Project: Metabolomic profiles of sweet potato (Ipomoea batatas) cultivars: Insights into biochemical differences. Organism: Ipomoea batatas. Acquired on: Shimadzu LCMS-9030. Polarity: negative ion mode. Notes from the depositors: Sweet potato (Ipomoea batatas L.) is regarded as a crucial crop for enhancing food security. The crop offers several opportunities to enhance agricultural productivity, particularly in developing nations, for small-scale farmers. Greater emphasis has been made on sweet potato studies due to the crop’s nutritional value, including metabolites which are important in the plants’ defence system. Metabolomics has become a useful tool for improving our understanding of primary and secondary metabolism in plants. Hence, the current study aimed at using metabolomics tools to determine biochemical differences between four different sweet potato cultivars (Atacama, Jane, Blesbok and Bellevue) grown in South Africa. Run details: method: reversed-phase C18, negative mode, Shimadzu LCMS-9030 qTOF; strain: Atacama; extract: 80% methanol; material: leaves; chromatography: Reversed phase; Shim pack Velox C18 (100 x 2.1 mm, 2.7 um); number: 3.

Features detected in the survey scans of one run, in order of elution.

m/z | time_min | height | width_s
479.255 | 6.93 | 1.4e3 | 2
570.102 | 6.93 | 1.2e3 | 12
556.364 | 6.93 | 1.1e3 | 2
445.512 | 6.94 | 3.3e3 | 4
245.043 | 6.94 | 2.5e3 | 9
596.183 | 6.94 | 2.2e3 | 3
608.076 | 6.94 | 2.0e3 | 13
553.299 | 6.94 | 1.8e3 | 5
596.132 | 6.94 | 1.3e3 | 1
664.275 | 6.94 | 1.3e3 | 5
477.167 | 6.94 | 1.1e3 | 1
481.925 | 6.94 | 3.8e3 | 3
961.566 | 6.94 | 3.6e3 | 6
527.220 | 6.94 | 1.7e3 | 13
596.073 | 6.94 | 1.5e3 | 2
446.747 | 6.95 | 2.8e3 | 12
446.774 | 6.95 | 2.7e3 | 12
477.842 | 6.95 | 1.3e3 | 3
567.137 | 6.95 | 1.0e3 | 15
980.414 | 6.95 | 1.0e3 | 12
446.804 | 6.95 | 2.0e3 | 13
447.099 | 6.95 | 1.8e3 | 12
244.988 | 6.95 | 1.6e3 | 2
446.396 | 6.95 | 1.4e3 | 2
596.365 | 6.95 | 1.2e3 | 7
556.122 | 6.95 | 1.0e3 | 2
445.923 | 6.96 | 3.0e3 | 11
623.274 | 6.96 | 1.5e3 | 10
483.033 | 6.96 | 1.1e3 | 8
558.289 | 6.96 | 3.6e3 | 11
446.199 | 6.96 | 3.5e3 | 11
446.722 | 6.96 | 2.8e3 | 12
533.290 | 6.96 | 2.5e3 | 11
910.524 | 6.96 | 2.4e3 | 4
447.497 | 6.96 | 1.3e3 | 13
974.405 | 6.96 | 1.0e3 | 10
445.836 | 6.97 | 3.1e3 | 11
445.654 | 6.97 | 3.0e3 | 11
446.868 | 6.97 | 2.3e3 | 11
481.181 | 6.97 | 2.9e3 | 1
